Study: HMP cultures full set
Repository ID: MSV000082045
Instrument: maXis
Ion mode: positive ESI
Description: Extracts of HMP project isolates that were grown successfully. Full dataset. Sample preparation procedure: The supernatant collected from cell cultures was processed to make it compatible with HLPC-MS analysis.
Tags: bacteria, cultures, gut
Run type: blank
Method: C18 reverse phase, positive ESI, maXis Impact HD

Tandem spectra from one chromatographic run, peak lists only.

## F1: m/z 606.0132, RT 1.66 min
# HIGH (above 50% of base peak)
203.0162; 231.0000; 244.9736; 345.9807; 376.0159; 474.9719; 606.0140
# MID (15-50%)
216.9898; 243.0306; 358.0122; 446.9891; 475.9749; 588.0104
# LOW (below 15%)
84.0015; 102.0057; 132.0414; 140.0065; 180.9821; 185.0114; 198.9869; 226.9705; 245.9766; 261.0351; 327.9757; 346.9844; 377.0177; 456.9680; 589.0093

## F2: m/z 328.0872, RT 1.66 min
# HIGH (above 50% of base peak)
86.0524; 116.0164; 185.0850
# MID (15-50%)
213.0695
# LOW (below 15%)
87.0546; 117.0180; 129.0434; 186.0880; 214.0719; 229.0577; 328.0878

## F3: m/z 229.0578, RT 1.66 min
# HIGH (above 50% of base peak)
229.0573
# MID (15-50%)
86.0526
# LOW (below 15%)
84.0404; 98.0229; 115.9751; 116.0081; 117.0300; 118.0325; 122.9936; 124.8914; 130.0060; 133.0049; 141.0402; 142.9706; 143.0061; 143.0616; 145.9956; 158.0217; 167.0270; 168.9995; 183.0346; 183.0658; 187.9811; 194.0322; 197.0446; 211.0225; 211.0544; 213.0321

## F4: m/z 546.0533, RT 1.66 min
# HIGH (above 50% of base peak)
86.0526; 247.0256; 300.0305
# MID (15-50%)
159.0067; 186.9908; 244.0256; 399.0573
# LOW (below 15%)
87.0558; 102.0066; 129.9897; 141.0020; 147.0095; 147.9933; 185.0478; 185.0820; 187.0258; 213.0671; 215.0468; 245.0253; 248.0281; 272.0465; 301.0330; 345.0363; 360.0632; 371.0755; 373.0183; 400.0612; 543.0587

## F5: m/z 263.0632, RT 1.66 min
# HIGH (above 50% of base peak)
120.0251
# MID (15-50%)
86.0532; 116.0158; 244.0633
# LOW (below 15%)
84.0014; 84.0411; 85.0407; 87.0574; 87.9970; 91.0105; 93.0301; 98.0105; 102.0077; 117.0174; 121.0284; 129.0430; 136.0142; 147.0461; 153.0328; 157.0630; 158.0664; 167.0443; 171.0377; 185.0464; 226.0576; 245.0085; 245.0600

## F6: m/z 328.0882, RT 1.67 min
# HIGH (above 50% of base peak)
116.0166; 185.0857; 213.0697
# MID (15-50%)
86.0532
# LOW (below 15%)
117.0186; 186.0883; 214.0723; 229.0577

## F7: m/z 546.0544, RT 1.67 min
# HIGH (above 50% of base peak)
86.0528; 247.0269; 300.0316
# MID (15-50%)
147.9960; 159.0071; 186.9913; 244.0273; 373.0200; 399.0594
# LOW (below 15%)
87.0565; 101.0229; 102.0062; 129.9910; 141.0028; 147.0101; 185.0460; 185.0864; 213.0693; 215.0480; 229.0582; 248.0288; 272.0457; 301.0361; 360.0672; 371.0774; 400.0633; 543.0606; 546.0498

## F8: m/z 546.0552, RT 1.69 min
# HIGH (above 50% of base peak)
86.0530; 247.0257; 300.0325
# MID (15-50%)
159.0075; 186.9919; 244.0275; 373.0189; 374.0231; 399.0627
# LOW (below 15%)
84.0023; 102.0069; 129.9915; 141.0025; 147.0117; 147.9948; 185.0872; 213.0713; 215.0474; 226.0273; 258.0049; 272.0515; 301.0366; 360.0638; 371.0819; 400.0654; 528.0558; 543.0607; 546.0575

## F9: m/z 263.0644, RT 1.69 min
# HIGH (above 50% of base peak)
86.0538; 116.0158; 120.0257
# MID (15-50%)
157.0663; 244.0647
# LOW (below 15%)
84.0014; 84.0383; 101.0577; 103.0043; 110.0188; 115.0029; 117.0207; 121.0283; 125.9970; 129.0455; 129.9886; 130.0297; 137.0091; 138.0158; 147.0472; 171.0383; 185.0486; 218.9849; 226.0223; 245.0745; 246.0124; 246.0760; 255.0348

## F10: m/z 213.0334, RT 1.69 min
# HIGH (above 50% of base peak)
213.0324
# MID (15-50%)
116.0169
# LOW (below 15%)
86.0521; 96.0218; 98.9215; 101.0555; 103.0056; 104.9092; 127.0326; 129.9878; 139.0597; 140.0527; 140.0801; 153.9972; 169.0645; 173.9136; 176.0493; 185.0832; 186.0824; 187.0430

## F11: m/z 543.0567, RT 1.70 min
# HIGH (above 50% of base peak)
244.0262; 373.0191
# MID (15-50%)
86.0534; 147.9943; 186.9873; 226.0225; 247.0253; 300.0317; 543.0532
# LOW (below 15%)
84.0010; 84.0382; 102.0064; 115.0331; 129.9912; 141.0007; 143.0547; 147.0120; 159.0065; 198.0378; 213.0709; 215.0486; 240.9836; 258.0000; 258.9839; 272.0492; 301.0279; 374.0206; 399.0612

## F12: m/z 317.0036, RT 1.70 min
# HIGH (above 50% of base peak)
86.0524; 102.0054; 116.0159; 129.9916; 142.0230; 147.9942; 173.0542
# MID (15-50%)
84.0022; 84.0380; 110.0182; 129.0422; 143.0539; 159.0432; 187.9870; 201.0405; 286.0470; 300.0534
# LOW (below 15%)
91.0094; 136.0139; 143.0314; 145.9965; 147.0457; 171.0023; 204.9916; 226.0634; 229.0258; 244.0603; 315.0115

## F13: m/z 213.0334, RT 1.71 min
# HIGH (above 50% of base peak)
213.0328
# MID (15-50%)
86.0535; 116.0136; 185.0881
# LOW (below 15%)
82.0268; 84.9138; 87.0474; 91.0079; 105.0208; 129.0422; 131.9982; 139.9425; 153.9945; 162.0352; 166.0630; 185.9867; 186.0923; 196.0254

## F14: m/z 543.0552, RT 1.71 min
# HIGH (above 50% of base peak)
373.0179
# MID (15-50%)
244.0269; 374.0202
# LOW (below 15%)
86.0532; 115.0332; 129.9904; 143.0543; 147.0100; 186.9913; 215.0483; 226.0233; 229.0596; 230.0159; 240.9786; 247.0256; 258.0004; 258.9846; 268.0518; 276.0060; 300.0314; 355.9973; 375.0230; 399.0584; 543.0547

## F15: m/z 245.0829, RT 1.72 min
# HIGH (above 50% of base peak)
86.0533
# MID (15-50%)
120.0244; 130.0052
# LOW (below 15%)
83.0198; 84.0008; 84.0376; 84.9839; 87.0575; 95.9940; 98.0097; 118.0235; 125.0118; 129.0457; 129.9839; 132.0417; 134.0049; 147.8376; 152.9902; 154.0049; 156.0070; 165.0414; 165.0627; 175.0094; 184.0375; 198.0378; 218.0393; 225.9872; 227.0371

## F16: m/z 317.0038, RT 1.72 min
# HIGH (above 50% of base peak)
142.0224; 147.9951
# MID (15-50%)
84.0014; 84.0364; 86.0525; 102.0066; 116.0178; 129.0463; 129.9903; 136.0153; 143.0528; 171.0370; 173.0517; 286.0490
# LOW (below 15%)
98.0117; 110.0226; 144.0168; 148.9916; 149.9958; 156.0054; 157.0257; 159.0209; 159.0370; 170.0057; 187.9888; 199.0234; 201.0408; 244.0634

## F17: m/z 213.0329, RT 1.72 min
# HIGH (above 50% of base peak)
86.0525; 213.0362
# MID (15-50%)
116.0166; 185.0867
# LOW (below 15%)
87.0012; 91.0109; 95.0099; 103.0018; 105.0208; 108.0032; 110.0186; 118.0396; 118.9904; 132.0161; 135.9901; 141.0398; 149.8654; 154.0188; 167.9682; 171.9005; 186.0904; 187.0444; 187.0976; 197.0476; 198.0035; 198.0341

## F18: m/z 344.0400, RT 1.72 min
# HIGH (above 50% of base peak)
86.0527; 199.0944; 215.0479
# MID (15-50%)
84.0009; 84.0374; 116.0167; 120.0099; 128.0120; 129.0428; 167.0098; 194.9909; 212.9973; 227.0796; 233.0519; 344.0410
# LOW (below 15%)
110.0134; 129.9892; 130.0087; 132.0409; 136.0181; 156.0022; 169.0582; 185.0107; 200.0542; 243.0340; 326.0519; 328.0849; 342.0843

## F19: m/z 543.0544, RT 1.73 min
# HIGH (above 50% of base peak)
373.0174
# MID (15-50%)
226.0232; 374.0206
# LOW (below 15%)
86.0529; 115.0319; 143.0541; 198.0385; 227.0240; 240.9795; 244.0270; 257.9994; 258.9838; 276.0034; 355.9971; 375.0199; 543.0546

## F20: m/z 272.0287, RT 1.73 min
# HIGH (above 50% of base peak)
84.0021; 86.0531; 129.9904; 143.0539
# MID (15-50%)
101.0223; 102.0063; 115.0335; 147.9941; 212.9966; 226.0214; 240.9793
# LOW (below 15%)
84.0358; 85.0045; 87.0562; 103.0085; 117.0331; 130.9924; 144.0567; 156.0051; 167.0080; 180.0137; 186.9901; 195.0044; 198.0355; 208.9906; 229.0280; 229.0538; 268.0587

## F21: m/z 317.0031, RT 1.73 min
# HIGH (above 50% of base peak)
147.9946
# MID (15-50%)
84.0006; 84.0374; 86.0543; 102.0054; 116.0153; 129.0443; 129.9929; 136.0124; 142.0208; 143.0544; 159.0418; 173.0557; 244.0603
# LOW (below 15%)
85.0389; 96.0354; 105.9971; 110.0197; 118.0059; 120.0261; 148.9991; 149.9890; 171.0379; 201.0443; 227.0087; 244.0237; 255.0061; 276.0375

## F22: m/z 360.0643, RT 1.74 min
# HIGH (above 50% of base peak)
86.0528; 132.0421; 201.0379
# MID (15-50%)
102.0057; 129.0439; 183.0333; 197.0430; 229.0225
# LOW (below 15%)
84.0020; 84.0382; 98.0118; 110.0186; 125.9985; 133.9830; 138.0306; 144.0013; 156.0329; 165.9906; 187.9931; 192.9794; 211.0197; 215.0438; 226.9700; 231.0764; 244.0274; 244.0586; 342.0653; 358.0289

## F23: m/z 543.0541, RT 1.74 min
# HIGH (above 50% of base peak)
373.0173
# MID (15-50%)
374.0203
# LOW (below 15%)
86.0533; 115.0323; 143.0536; 198.0379; 226.0227; 240.9818; 244.0261; 257.9999; 258.9828; 276.0032; 355.9969; 375.0214; 543.0538

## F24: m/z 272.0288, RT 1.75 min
# HIGH (above 50% of base peak)
84.0021; 143.0535
# MID (15-50%)
86.0515; 102.0067; 115.0329; 129.9897; 147.9937; 226.0233; 240.9793
# LOW (below 15%)
75.0173; 84.0359; 116.0375; 120.0271; 130.9932; 131.0625; 141.0102; 147.0479; 148.9887; 155.0085; 171.0377; 176.0264; 194.9913; 218.0325; 227.0132; 227.0269; 234.9692; 258.0050; 268.0545

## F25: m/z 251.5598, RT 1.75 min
# HIGH (above 50% of base peak)
84.0379; 86.0524; 129.0410
# MID (15-50%)
242.0826
# LOW (below 15%)
87.0516; 98.9994; 101.0154; 102.0111; 110.0191; 120.0252; 122.0197; 126.0271; 127.0273; 142.0089; 147.9936; 157.0276; 171.0069; 187.1822; 195.0291; 197.0518; 201.0365; 206.0777; 214.0972; 217.0214; 231.9564; 234.9675; 242.9846; 250.0151

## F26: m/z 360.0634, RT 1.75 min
# HIGH (above 50% of base peak)
86.0530; 132.0404; 183.0358; 201.0373
# MID (15-50%)
83.9996; 84.0381; 102.0049; 110.0188; 211.0181; 229.0223; 243.0308
# LOW (below 15%)
116.0164; 117.0191; 120.0218; 125.9979; 129.0421; 133.9848; 138.0282; 156.0092; 156.0339; 173.0529; 184.0390; 197.0460; 202.0441; 230.0217; 231.0686; 244.0679; 294.0259

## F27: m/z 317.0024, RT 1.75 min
# HIGH (above 50% of base peak)
86.0527; 142.0215; 147.9960
# MID (15-50%)
84.0021; 102.0050; 116.0158; 129.9909; 136.0149; 159.0443; 187.0277
# LOW (below 15%)
103.0074; 114.0398; 120.0222; 129.0402; 143.0036; 149.9891; 173.0542; 195.0029; 197.0312; 201.0318; 203.0515; 211.0215; 213.0579; 215.0421; 229.0582; 244.0254; 244.0576; 315.0103

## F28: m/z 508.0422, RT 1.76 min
# HIGH (above 50% of base peak)
110.0186; 508.0408
# MID (15-50%)
86.0520; 227.0174; 279.0169; 419.0311
# LOW (below 15%)
83.0187; 83.9993; 96.0000; 102.0080; 120.0279; 129.0448; 136.0149; 141.0012; 147.0096; 169.0592; 197.0405; 217.0319; 245.0474; 263.0264; 271.0200; 272.0433; 280.0178; 301.0199; 314.0381; 391.0488; 437.0288; 490.0341

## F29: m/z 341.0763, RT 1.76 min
# HIGH (above 50% of base peak)
341.0760
# MID (15-50%)
84.0386; 86.0553; 110.0198; 129.0430; 136.0146; 147.0462; 244.0607
# LOW (below 15%)
81.0268; 100.0268; 102.0046; 105.9964; 120.0234; 127.0291; 129.9881; 130.0280; 146.0150; 147.0152; 156.0027; 195.0028; 197.0642; 213.0277; 226.0553; 233.0288; 293.0258; 323.0078; 338.9754; 339.0281

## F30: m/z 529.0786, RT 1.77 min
# HIGH (above 50% of base peak)
244.0260
# MID (15-50%)
86.0522; 147.0109
# LOW (below 15%)
101.0225; 110.0203; 129.0453; 129.9893; 145.0330; 156.0064; 157.0600; 173.0152; 197.0436; 201.0374; 227.0067; 229.0190; 245.0301; 245.0602; 329.0434; 330.0347; 341.0796; 342.0777; 345.0331; 357.0681; 429.0571; 526.1212; 526.9902; 527.1187; 529.0776

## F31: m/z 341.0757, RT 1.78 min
# HIGH (above 50% of base peak)
244.0612; 341.0757
# MID (15-50%)
86.0507; 130.0247; 244.0256; 338.9745
# LOW (below 15%)
84.0000; 84.0375; 90.0061; 100.0281; 110.0167; 120.0239; 129.0443; 136.0157; 147.0468; 155.0225; 165.0301; 167.9977; 186.0408; 195.0065; 195.0337; 213.0273; 215.0491; 226.0622; 227.0368; 243.0492; 323.0068; 339.0158

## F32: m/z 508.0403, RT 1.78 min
# HIGH (above 50% of base peak)
508.0390
# MID (15-50%)
86.0522; 110.0188; 227.0149; 279.0197
# LOW (below 15%)
84.0383; 102.0092; 111.0221; 116.0152; 120.0239; 129.0451; 136.0159; 147.9927; 169.0594; 209.0162; 217.0470; 229.0216; 261.0176; 272.0435; 280.0183; 301.0252; 314.0392; 337.9902; 391.0444; 419.0273; 420.0243; 437.0250; 506.0554

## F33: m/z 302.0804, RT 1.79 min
# HIGH (above 50% of base peak)
86.0527; 143.0529
# MID (15-50%)
116.0166; 157.0635; 171.0377; 197.0418
# LOW (below 15%)
82.0216; 84.0015; 87.0573; 102.0053; 110.0185; 118.0435; 129.0448; 132.0416; 144.0496; 147.0481; 151.0247; 158.0429; 172.0476; 174.0277; 185.0445; 186.0545; 188.0344; 198.0420; 225.0310; 231.0689; 259.9951; 281.9586

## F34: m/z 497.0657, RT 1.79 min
# HIGH (above 50% of base peak)
230.0151
# MID (15-50%)
155.0122
# LOW (below 15%)
86.0525; 127.0267; 212.9958; 231.0186; 240.0706; 244.0269; 268.0509; 497.0642

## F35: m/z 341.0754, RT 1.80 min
# HIGH (above 50% of base peak)
84.0006; 120.0252; 244.0594; 341.0770
# MID (15-50%)
84.0372; 86.0540; 129.0443; 136.0186; 137.9917; 147.0134; 147.0468; 338.9716
# LOW (below 15%)
110.0183; 126.9824; 129.9913; 130.0287; 146.0170; 209.0384; 212.9807; 215.0483; 226.0571; 227.0216; 237.0379; 244.0247; 264.0209; 291.9848; 323.0227; 339.0136

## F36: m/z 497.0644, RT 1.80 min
# HIGH (above 50% of base peak)
230.0149
# MID (15-50%)
155.0114
# LOW (below 15%)
86.0523; 127.0272; 132.9992; 212.9951; 231.0158; 240.0696; 268.0530; 343.0528; 497.0645

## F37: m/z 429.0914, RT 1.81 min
# HIGH (above 50% of base peak)
203.0145
# MID (15-50%)
86.0523
# LOW (below 15%)
84.0371; 102.0031; 129.0433; 154.0132; 157.0593; 183.0710; 199.0948; 201.0350; 204.0160; 215.0466; 217.0244; 227.0759; 229.0213; 243.0328; 244.0236; 316.0533; 328.0496

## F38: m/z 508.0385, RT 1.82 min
# HIGH (above 50% of base peak)
508.0386
# MID (15-50%)
110.0183
# LOW (below 15%)
83.0171; 86.0520; 92.9982; 111.0213; 138.0031; 156.0064; 165.9857; 168.9859; 181.0275; 209.0125; 227.0156; 228.0173; 263.0272; 310.0454; 340.0525; 391.0455; 392.0445; 419.0275; 420.0321; 437.0303; 490.0342

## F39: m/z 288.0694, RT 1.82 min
# HIGH (above 50% of base peak)
86.0519; 129.0420
# MID (15-50%)
116.0153; 143.0526; 157.0261; 171.0370
# LOW (below 15%)
84.0002; 87.0542; 98.0129; 105.9982; 118.0290; 120.0239; 130.0425; 132.0408; 144.0553; 158.0282; 172.0378; 175.0294; 217.0429; 288.0731

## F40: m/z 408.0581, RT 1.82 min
# HIGH (above 50% of base peak)
213.0308
# MID (15-50%)
129.0420
# LOW (below 15%)
84.0012; 84.0373; 86.0519; 102.0042; 116.0145; 171.0735; 199.0570; 201.0337; 214.0344; 217.0234; 229.0199; 242.0821; 258.9807; 345.0691; 371.0700; 372.0174

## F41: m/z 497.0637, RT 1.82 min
# HIGH (above 50% of base peak)
230.0144
# MID (15-50%)
127.0277; 155.0117
# LOW (below 15%)
86.0519; 132.9978; 212.9966; 231.0183; 240.0693; 268.0517; 365.0607; 497.0629

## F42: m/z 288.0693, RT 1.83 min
# HIGH (above 50% of base peak)
86.0519
# MID (15-50%)
129.0418; 143.0522; 157.0268; 171.0361; 175.0306
# LOW (below 15%)
87.0556; 116.0153; 118.0303; 130.0431; 132.0390; 172.0408; 288.0684

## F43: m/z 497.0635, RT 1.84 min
# HIGH (above 50% of base peak)
230.0144
# MID (15-50%)
155.0114
# LOW (below 15%)
86.0516; 127.0271; 156.0144; 212.9932; 231.0155; 240.0671; 268.0515; 497.0631

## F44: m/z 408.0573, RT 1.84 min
# HIGH (above 50% of base peak)
213.0304
# LOW (below 15%)
84.0370; 86.0522; 102.0058; 116.0158; 129.0420; 171.0724; 199.0570; 201.0365; 214.0349; 217.0246; 229.0194; 230.9975; 242.0833; 371.0621

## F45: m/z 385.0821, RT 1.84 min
# HIGH (above 50% of base peak)
286.0538; 385.0826
# MID (15-50%)
86.0520; 183.0691; 197.0419
# LOW (below 15%)
84.0367; 129.0454; 169.0590; 170.0617; 186.0420; 189.0411; 198.0446; 211.0525; 215.0446; 287.0570; 310.0799

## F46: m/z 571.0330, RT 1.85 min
# HIGH (above 50% of base peak)
187.0257
# MID (15-50%)
184.9741; 213.0308; 267.9766; 288.0683; 367.0069; 385.0099
# LOW (below 15%)
86.0517; 116.0148; 120.0239; 129.0436; 142.9789; 188.0268; 213.0661; 215.0478; 216.0295; 217.0375; 239.9922; 257.9980; 285.9818; 286.0513; 328.0841; 331.0199; 339.0205; 357.0227; 368.0103; 386.0117; 428.0350

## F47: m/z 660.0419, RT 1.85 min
# HIGH (above 50% of base peak)
660.0423
# MID (15-50%)
86.0520; 288.0690; 390.9806; 657.0520
# LOW (below 15%)
129.0421; 132.9983; 147.0073; 157.0268; 171.0360; 187.0238; 216.0049; 221.0062; 226.9615; 240.9790; 243.9869; 244.0254; 257.9974; 258.9820; 295.9592; 313.9642; 328.0834; 373.9621; 490.0074; 513.0515; 525.0546; 642.0352; 658.0440

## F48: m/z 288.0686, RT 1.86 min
# HIGH (above 50% of base peak)
86.0519
# MID (15-50%)
171.0362; 175.0296
# LOW (below 15%)
87.0548; 118.0298; 129.0417; 143.0521; 172.0393; 176.0327; 288.0681

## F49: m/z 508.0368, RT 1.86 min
# HIGH (above 50% of base peak)
508.0366
# MID (15-50%)
110.0180
# LOW (below 15%)
83.0168; 86.0518; 92.9978; 111.0202; 156.0069; 165.9869; 181.0271; 209.0119; 227.0151; 228.0177; 391.0431; 392.0447; 419.0266; 420.0285; 437.0282; 490.0331

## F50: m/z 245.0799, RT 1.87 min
# HIGH (above 50% of base peak)
86.0521
# MID (15-50%)
198.0429; 245.0802
# LOW (below 15%)
83.9999; 87.0560; 91.0080; 110.0151; 120.0210; 132.0416; 154.0095; 165.0049; 197.0452; 199.0491; 217.0374; 226.0226

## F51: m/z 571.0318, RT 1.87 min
# HIGH (above 50% of base peak)
187.0251
# MID (15-50%)
86.0518; 184.9745; 213.0303; 267.9779; 285.9818; 288.0697; 367.0053; 385.0085
# LOW (below 15%)
116.0141; 129.0404; 142.9794; 171.0377; 175.0293; 188.0269; 213.0642; 215.0474; 216.0279; 239.9940; 257.9953; 268.9794; 328.0853; 331.0240; 339.0241; 357.0254; 368.0082; 386.0088; 428.0286
